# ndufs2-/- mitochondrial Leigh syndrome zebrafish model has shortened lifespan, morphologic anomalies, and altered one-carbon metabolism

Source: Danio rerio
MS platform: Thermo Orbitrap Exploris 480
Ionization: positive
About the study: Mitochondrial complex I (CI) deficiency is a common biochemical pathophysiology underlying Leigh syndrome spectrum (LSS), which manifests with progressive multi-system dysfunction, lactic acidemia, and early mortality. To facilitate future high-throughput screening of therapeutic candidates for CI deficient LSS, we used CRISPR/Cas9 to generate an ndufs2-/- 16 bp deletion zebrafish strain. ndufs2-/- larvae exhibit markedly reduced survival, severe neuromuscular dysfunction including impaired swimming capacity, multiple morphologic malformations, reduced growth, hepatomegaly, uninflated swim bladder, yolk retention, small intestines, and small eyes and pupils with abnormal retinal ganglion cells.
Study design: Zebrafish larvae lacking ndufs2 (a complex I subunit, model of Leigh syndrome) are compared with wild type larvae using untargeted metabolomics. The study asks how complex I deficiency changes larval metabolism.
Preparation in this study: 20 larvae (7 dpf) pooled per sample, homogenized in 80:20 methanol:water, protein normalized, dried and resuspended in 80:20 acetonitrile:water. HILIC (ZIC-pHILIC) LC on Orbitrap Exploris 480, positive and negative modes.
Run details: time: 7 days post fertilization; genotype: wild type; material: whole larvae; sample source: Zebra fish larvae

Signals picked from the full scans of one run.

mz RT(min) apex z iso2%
146.027 6.12 2.6e5 - -
633.364 6.12 1.6e5 - -
919.453 6.12 1.4e5 - -
249.062 6.12 1.2e5 - -
690.850 6.12 1.1e5 2 -
184.181 6.12 1.1e5 - -
323.078 6.12 9.6e4 - -
195.012 6.12 8.6e4 - -
133.032 6.15 1.6e6 1 -
236.150 6.15 2.8e5 - -
242.091 6.15 2.6e5 - -
574.357 6.15 2.1e5 - -
254.031 6.15 1.7e5 - -
321.214 6.15 1.6e5 - -
102.055 6.15 1.5e5 - -
812.360 6.15 1.4e5 - -
899.451 6.15 1.4e5 - -
705.361 6.15 1.4e5 - -
232.049 6.15 1.4e5 - -
151.058 6.15 1.2e5 - -
333.178 6.15 1.0e5 - -
203.070 6.15 9.9e4 - -
647.326 6.15 8.1e4 - -
222.055 6.15 8.0e4 - -
205.132 6.17 1.1e6 - -
158.129 6.17 6.2e5 - -
226.117 6.17 5.4e5 - -
367.095 6.17 2.3e5 - -
199.192 6.17 1.6e5 - -
695.322 6.17 1.6e5 - -
265.178 6.17 1.5e5 - -
224.089 6.17 1.2e5 - -
222.005 6.17 1.0e5 - -
157.097 6.17 9.9e4 - -
160.097 6.19 5.6e5 - -
180.077 6.19 4.9e5 - -
206.028 6.19 1.3e5 - -
124.087 6.19 1.3e5 - -
247.004 6.19 1.1e5 - -
801.916 6.19 1.0e5 - -
684.868 6.19 8.4e4 - -
204.138 6.22 8.0e5 - -
204.124 6.22 6.0e5 - -
167.049 6.22 5.5e5 - -
185.059 6.22 4.7e5 - -
302.060 6.22 3.6e5 - -
204.140 6.22 2.5e5 - -
166.073 6.22 2.4e5 - -
111.092 6.22 2.2e5 - -
979.176 6.22 2.1e5 3 -
143.082 6.22 2.0e5 - -
204.141 6.22 2.0e5 - -
517.335 6.22 1.8e5 - -
95.060 6.22 1.8e5 - -
674.156 6.24 9.2e5 - -
260.076 6.24 7.9e5 - -
276.050 6.24 5.0e5 - -
216.081 6.24 4.7e5 - -
899.117 6.24 2.3e5 - -
134.118 6.24 2.1e5 - -
879.421 6.24 1.5e5 - -
281.100 6.24 1.5e5 - -
686.201 6.24 1.2e5 - -
280.078 6.26 1.3e6 1 19
658.181 6.26 1.1e6 - -
274.000 6.26 7.9e5 - -
909.193 6.26 5.8e5 - -
455.093 6.26 5.7e5 1 47
371.119 6.26 4.3e5 - -
878.247 6.26 3.9e5 - -
712.124 6.26 3.6e5 - -
456.109 6.26 2.2e5 - -
471.071 6.26 2.1e5 - -
153.090 6.26 1.8e5 - -
453.140 6.26 1.6e5 - -
182.032 6.26 1.4e5 - -
112.087 6.26 1.3e5 - -
123.056 6.26 1.0e5 - -
433.115 6.29 6.5e5 - -
946.479 6.29 4.7e5 - -
279.094 6.29 4.6e5 - -
201.072 6.29 4.5e5 - -
95.061 6.29 4.4e5 - -
226.776 6.29 4.3e5 - -
607.321 6.29 4.1e5 - -
221.067 6.29 3.9e5 - -
226.119 6.29 3.5e5 - -
614.218 6.29 3.3e5 - -
418.139 6.29 2.9e5 - -
130.087 6.29 2.7e5 - -
681.179 6.29 2.7e5 - -
931.187 6.29 2.5e5 - -
93.045 6.29 2.4e5 - -
81.044 6.29 2.1e5 - -
564.626 6.29 2.0e5 - -
632.862 6.29 2.0e5 - -
899.239 6.29 1.7e5 - -
713.419 6.29 1.6e5 - -
94.045 6.29 1.6e5 - -
858.969 6.29 1.5e5 - -
180.979 6.29 1.4e5 - -
871.227 6.29 1.2e5 - -
477.088 6.31 1.4e6 1 -
893.219 6.31 7.9e5 1 20
296.056 6.31 4.6e5 - -
83.061 6.31 4.3e5 - -
395.168 6.31 3.9e5 - -
915.213 6.31 3.6e5 - -
630.195 6.31 3.6e5 - -
82.052 6.31 2.6e5 - -
257.136 6.31 2.5e5 - -
677.166 6.31 2.4e5 - -
409.176 6.31 2.4e5 - -
157.074 6.31 2.4e5 - -
567.635 6.31 2.2e5 - -
187.127 6.31 2.1e5 - -
775.700 6.31 2.0e5 - -
676.153 6.31 1.9e5 - -
666.169 6.31 1.9e5 - -
214.091 6.31 1.8e5 - -
170.166 6.31 1.5e5 - -
82.052 6.31 1.4e5 - -
437.190 6.31 1.2e5 - -
349.137 6.31 1.1e5 - -
233.132 6.34 9.6e5 - -
493.062 6.34 5.1e5 - -
455.097 6.34 3.8e5 - -
433.124 6.34 3.1e5 - -
855.250 6.34 2.0e5 - -
910.195 6.34 1.8e5 - -
128.071 6.34 1.8e5 - -
481.154 6.34 1.8e5 - -
236.088 6.34 1.8e5 - -
559.648 6.34 1.7e5 - -
208.170 6.34 1.6e5 - -
111.055 6.34 1.6e5 - -
196.083 6.34 1.4e5 - -
636.187 6.34 1.3e5 - -
535.313 6.34 1.2e5 - -
471.080 6.34 1.1e5 - -
877.244 6.36 8.2e5 - -
224.129 6.36 4.0e5 - -
675.158 6.36 3.6e5 - -
166.055 6.36 2.9e5 - -
226.777 6.36 2.4e5 - -
198.050 6.36 2.2e5 - -
608.324 6.36 2.0e5 - -
556.639 6.36 1.9e5 - -
260.024 6.36 1.8e5 - -
280.064 6.36 1.5e5 - -
257.138 6.36 1.4e5 - -
212.092 6.38 8.6e5 - -
146.165 6.38 7.4e5 - -
239.106 6.38 4.5e5 - -
189.087 6.38 2.8e5 - -
195.123 6.38 2.1e5 - -
690.132 6.38 2.1e5 - -
281.082 6.38 2.0e5 - -
859.470 6.38 1.9e5 - -
696.150 6.41 8.5e5 1 -
220.072 6.41 5.6e5 - -
306.082 6.41 3.7e5 - -
685.153 6.41 2.4e5 - -
270.149 6.41 1.9e5 - -
535.814 6.41 1.9e5 - -
238.048 6.41 1.7e5 - -
257.090 6.41 1.6e5 - -
357.250 6.41 1.5e5 - -
922.120 6.41 1.5e5 - -
275.998 6.41 1.3e5 - -
959.015 6.41 1.2e5 - -
120.066 6.43 1.2e6 - -
160.061 6.43 9.8e5 - -
284.100 6.43 8.4e5 - -
680.176 6.43 7.9e5 - -
277.188 6.43 5.8e5 - -
322.056 6.43 4.3e5 - -
330.087 6.43 3.6e5 - -
177.132 6.43 3.0e5 - -
237.041 6.43 2.5e5 - -
161.092 6.43 2.5e5 - -
979.844 6.43 2.0e5 - -
547.309 6.43 1.5e5 - -
158.118 6.43 1.2e5 - -
455.106 6.46 7.7e5 - -
160.097 6.46 5.3e5 - -
444.294 6.46 3.5e5 - -
192.123 6.46 3.3e5 - -
220.073 6.46 2.9e5 - -
432.282 6.46 2.6e5 - -
134.072 6.46 2.5e5 - -
899.450 6.46 2.2e5 - -
558.362 6.46 1.9e5 - -
335.121 6.46 1.7e5 - -
851.950 6.46 1.5e5 2 -
385.257 6.46 1.3e5 - -
197.799 6.46 1.2e5 - -
879.421 6.46 1.2e5 - -
440.123 6.46 1.1e5 - -
503.162 6.46 9.5e4 - -
